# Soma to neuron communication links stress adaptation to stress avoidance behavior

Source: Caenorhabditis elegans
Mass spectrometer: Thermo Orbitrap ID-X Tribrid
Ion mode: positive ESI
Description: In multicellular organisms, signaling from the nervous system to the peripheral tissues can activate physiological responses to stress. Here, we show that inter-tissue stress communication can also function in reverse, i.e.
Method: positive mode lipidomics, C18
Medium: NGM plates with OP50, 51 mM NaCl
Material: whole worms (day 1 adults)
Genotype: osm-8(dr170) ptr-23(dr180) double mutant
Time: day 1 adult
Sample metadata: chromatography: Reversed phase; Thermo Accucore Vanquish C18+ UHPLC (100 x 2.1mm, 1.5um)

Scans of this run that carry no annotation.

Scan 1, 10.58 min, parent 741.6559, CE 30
184.0732  9999, 185.0763  3479, 186.0779  2573, 187.0796  265, 282.1806  310, 308.9795  310, 600.5090  1053

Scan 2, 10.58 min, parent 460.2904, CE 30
86.3562  8412, 118.4064  9999, 236.4942  9433

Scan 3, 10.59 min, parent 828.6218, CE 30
184.0731  9999, 770.5688  752

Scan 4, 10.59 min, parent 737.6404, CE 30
86.0962  269, 184.0732  9999

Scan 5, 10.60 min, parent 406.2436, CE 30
64.4132  9999, 92.2129  9247, 94.7337  9374, 228.3029  9853, 247.9399  9931

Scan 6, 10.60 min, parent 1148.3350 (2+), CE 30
179.4826  749, 184.0730  9999, 304.1667  872, 421.4344  1091, 423.2213  835, 571.4751  854, 609.4728  1178, 770.5704  1443, 792.5497  1255, 793.5529  1133, 1889.3823  961

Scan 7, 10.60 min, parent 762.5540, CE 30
86.0965  2463, 146.9823  2505, 184.0729  9999, 578.5647  3545, 579.5682  2839, 702.5623  1847, 703.5596  1168

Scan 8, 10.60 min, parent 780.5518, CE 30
95.0857  2091, 118.0073  1747, 170.0581  4743, 184.0732  9999, 212.1048  2070, 327.2925  2115, 390.1079  1682, 502.3313  1698, 507.0848  1838, 549.5319  1797, 611.5045  7597, 718.4169  1658

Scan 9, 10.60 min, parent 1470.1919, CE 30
184.0731  9999, 185.0765  673, 732.5604  286, 733.5551  330

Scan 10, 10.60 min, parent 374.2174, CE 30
108.1216  8490, 141.6077  9999, 157.7824  9106, 212.6731  9516, 311.2156  8813, 317.0959  9374

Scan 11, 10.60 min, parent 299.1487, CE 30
63.7206  8529, 69.2458  8803, 88.6762  9999, 99.6940  8700, 139.5331  9896, 153.8342  8896, 170.9532  8681, 222.3139  9062

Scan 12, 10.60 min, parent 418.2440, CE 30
52.3253  9999, 58.7473  8095, 70.7169  9262, 119.8241  9516, 222.6329  7314

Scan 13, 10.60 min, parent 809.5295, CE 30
86.0963  385, 124.9996  223, 184.0732  9999, 185.0766  1019

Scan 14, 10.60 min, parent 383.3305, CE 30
82.2288  2395, 95.0586  2293, 105.9728  2546, 383.3315  9999

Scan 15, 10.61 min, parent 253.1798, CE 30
50.9030  9052, 66.8075  8861, 70.2957  9999, 105.0907  8495, 145.3545  9149, 219.6964  9936

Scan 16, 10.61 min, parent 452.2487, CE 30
71.0317  7861, 89.0598  9784, 180.9120  9589, 205.1514  8725, 304.0621  9999, 319.6748  8495

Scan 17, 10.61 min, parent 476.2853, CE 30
51.0018  8730, 71.5451  9906, 75.4733  8422, 109.3865  9999, 175.8871  7402, 195.2316  8671, 200.2872  8778, 246.3820  8105

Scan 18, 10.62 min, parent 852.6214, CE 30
89.9080  529, 184.0731  9999, 625.5138  671, 794.5844  631

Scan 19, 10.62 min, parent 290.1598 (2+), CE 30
70.9469  3950, 80.2314  3901, 87.0510  3798, 90.6449  3667, 105.8643  3518, 109.1734  3637, 117.2703  4143, 135.6664  3571, 169.0861  9999, 176.3166  3415, 459.0545  3698, 573.0499  4455

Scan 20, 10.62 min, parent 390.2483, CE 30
62.0346  1449, 149.0230  9999, 181.9954  1548, 269.9473  1500

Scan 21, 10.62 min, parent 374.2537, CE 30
97.0063  9145, 134.8448  9936, 145.1193  8871, 171.1427  9687, 293.8515  9999

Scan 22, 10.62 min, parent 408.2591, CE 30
61.6850  8593, 74.3078  7978, 81.6043  8075, 92.8230  9999, 149.3496  8227, 285.0398  8925

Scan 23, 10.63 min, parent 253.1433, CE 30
77.4225  9999, 89.8902  8676, 102.4282  8051, 109.9322  7758, 179.4172  7738

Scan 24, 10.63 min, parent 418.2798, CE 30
52.8889  7773, 53.8535  8134, 88.2715  8153, 188.4979  8573, 270.6559  9999, 273.5713  7538, 275.7005  9413

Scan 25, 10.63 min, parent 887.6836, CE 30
184.0731  9999, 300.0146  584, 341.3057  621, 490.3234  610, 502.3296  1230, 627.5347  439, 770.5720  759

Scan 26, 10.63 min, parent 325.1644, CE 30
58.3761  7299, 59.1965  9110, 59.3365  7958, 64.4997  8568, 65.7171  9657, 67.2394  8710, 72.3601  7890, 106.9458  9428, 121.0385  8734, 121.9953  9999, 158.4694  9174, 246.3916  8241

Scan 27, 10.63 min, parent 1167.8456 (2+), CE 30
168.7536  823, 184.0730  9999, 185.0764  946, 221.6206  731, 386.3092  693, 502.3278  917, 733.4666  742, 1468.8755  873

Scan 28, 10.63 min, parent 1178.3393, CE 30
146.9820  3017, 184.0723  9999, 609.4875  2445, 792.5553  2311, 962.7291  2158

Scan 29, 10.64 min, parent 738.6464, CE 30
86.0962  239, 184.0733  9999

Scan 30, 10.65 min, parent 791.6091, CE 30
86.0963  2556, 88.0621  233, 95.0853  321, 109.1009  311, 121.1020  286, 135.1176  333, 146.9816  9999, 184.0732  2990, 185.0767  280, 453.2409  250, 465.2392  339, 587.5020  3161, 609.3582  440, 609.4847  9477, 650.5218  629, 733.4760  3867

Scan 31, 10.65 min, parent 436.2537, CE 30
102.9001  5317, 149.0242  9999, 258.9508  6186, 424.4860  6220

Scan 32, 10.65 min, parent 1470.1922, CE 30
184.0731  9999, 185.0767  974, 186.0785  234, 770.5732  249

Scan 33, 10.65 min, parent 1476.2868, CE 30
184.0731  9999, 185.0772  215, 738.6564  206

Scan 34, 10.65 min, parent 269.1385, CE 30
50.0506  9999, 58.5052  8715, 65.4670  8793, 73.3014  9643, 75.9081  9281, 231.4776  9203

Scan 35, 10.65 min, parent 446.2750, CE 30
66.9137  9276, 121.0676  9350, 137.1177  9384, 322.1726  9999

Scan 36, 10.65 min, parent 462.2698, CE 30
55.7250  7460, 68.6066  8432, 83.0946  8446, 102.1275  9999, 288.7788  8359

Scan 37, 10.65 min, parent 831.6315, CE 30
146.9820  4379, 184.0726  9999, 185.0767  1719, 318.1084  1260, 544.5812  1245, 648.5060  4257, 772.4901  2477, 801.1741  1288

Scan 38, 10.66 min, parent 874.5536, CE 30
146.9821  7387, 184.0735  3073, 435.0324  2199, 511.7305  2336, 587.5007  3735, 609.4862  9999, 733.4746  6816, 756.5628  2406, 792.5510  7958

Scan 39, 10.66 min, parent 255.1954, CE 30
53.1018  9999, 53.3635  9208, 59.7502  8124, 119.5554  9491, 119.7651  9413, 126.0133  9623, 200.4364  9745, 206.4064  8905, 240.6181  9477

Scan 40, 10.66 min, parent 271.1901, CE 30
55.8119  9999, 87.1162  9159, 88.4439  9545
